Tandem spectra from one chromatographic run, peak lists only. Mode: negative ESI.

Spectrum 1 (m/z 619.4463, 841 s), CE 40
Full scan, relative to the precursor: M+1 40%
High [above 25% of base peak]: 482.9852 302.3131 302.2728 297.2443.

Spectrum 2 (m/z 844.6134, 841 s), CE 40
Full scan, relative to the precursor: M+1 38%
High [above 25% of base peak]: 838.3326 770.5656 767.8150 674.6164 615.7328 281.2490 279.2345.

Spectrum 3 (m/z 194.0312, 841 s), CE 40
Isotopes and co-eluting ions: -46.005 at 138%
High [above 25% of base peak]: 130.0181 128.0690 59.0140 57.0437.

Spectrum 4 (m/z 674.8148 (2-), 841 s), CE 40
High [above 25% of base peak]: 602.1781 313.5633 160.5565 118.6520 106.8335.

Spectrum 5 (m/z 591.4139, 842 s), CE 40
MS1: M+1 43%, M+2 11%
High [above 25% of base peak]: 269.2137 118.1534 114.1872 67.5764 63.7941 63.7256 51.9822.

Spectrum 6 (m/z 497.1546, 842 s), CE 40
High [above 25% of base peak]: 437.1349 180.8910 116.9288 115.9212. Mid [5-25%]: 497.1533 465.7590 464.3834 410.1106 243.8660 239.9075 161.0706 129.9241 124.1674 89.9200.

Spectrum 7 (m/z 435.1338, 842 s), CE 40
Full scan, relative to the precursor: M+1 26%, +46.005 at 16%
High [above 25% of base peak]: 435.1333 353.2000. Mid [5-25%]: 389.7038 355.4225 237.8691 233.9115.

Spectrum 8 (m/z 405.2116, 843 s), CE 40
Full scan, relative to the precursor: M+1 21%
High [above 25% of base peak]: 405.2103 323.1904 302.3092 302.2747 96.0221.

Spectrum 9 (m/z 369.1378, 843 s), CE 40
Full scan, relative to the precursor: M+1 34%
High [above 25% of base peak]: 369.1381 346.1316 248.2370 211.9454 116.9288 115.9211 99.9263 50.9609.

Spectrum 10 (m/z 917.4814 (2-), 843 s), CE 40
High [above 25% of base peak]: 917.4821. Mid [5-25%]: 1545.8425 1544.8727 290.0902. Low [below 5%]: 601.9924 472.1016 426.9664 302.2959 284.0471 225.2270 195.7589 154.0506 145.7010 142.0514 136.3914 126.0564.

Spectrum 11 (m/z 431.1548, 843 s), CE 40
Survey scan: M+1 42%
High [above 25% of base peak]: 431.1531 160.9358 142.9252 116.9291. Mid [5-25%]: 387.1497 343.1392 302.2872 130.0427.

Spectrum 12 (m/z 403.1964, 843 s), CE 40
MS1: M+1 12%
High [above 25% of base peak]: 321.1915 303.1833 302.2870 76.9705. Mid [5-25%]: 403.1911 326.1426 306.0222 267.0730 156.9451.

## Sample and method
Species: Mus musculus
Instrument: Thermo Q Exactive HF hybrid Orbitrap
Preparation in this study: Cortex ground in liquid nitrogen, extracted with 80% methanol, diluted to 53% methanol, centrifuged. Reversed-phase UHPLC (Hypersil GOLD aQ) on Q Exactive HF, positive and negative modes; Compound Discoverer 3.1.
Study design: Metabolomics of the anterior cingulate cortex of two autism mouse models (Shank3b knockout and FMR1 knockout) compared with their wild-type controls. The design has four mice per genotype plus pooled QC runs.
Genotype: wild type
Strain: C57 (wild-type control for Shank3b)
Material: anterior cingulate cortex
This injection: treatment: WT
Study: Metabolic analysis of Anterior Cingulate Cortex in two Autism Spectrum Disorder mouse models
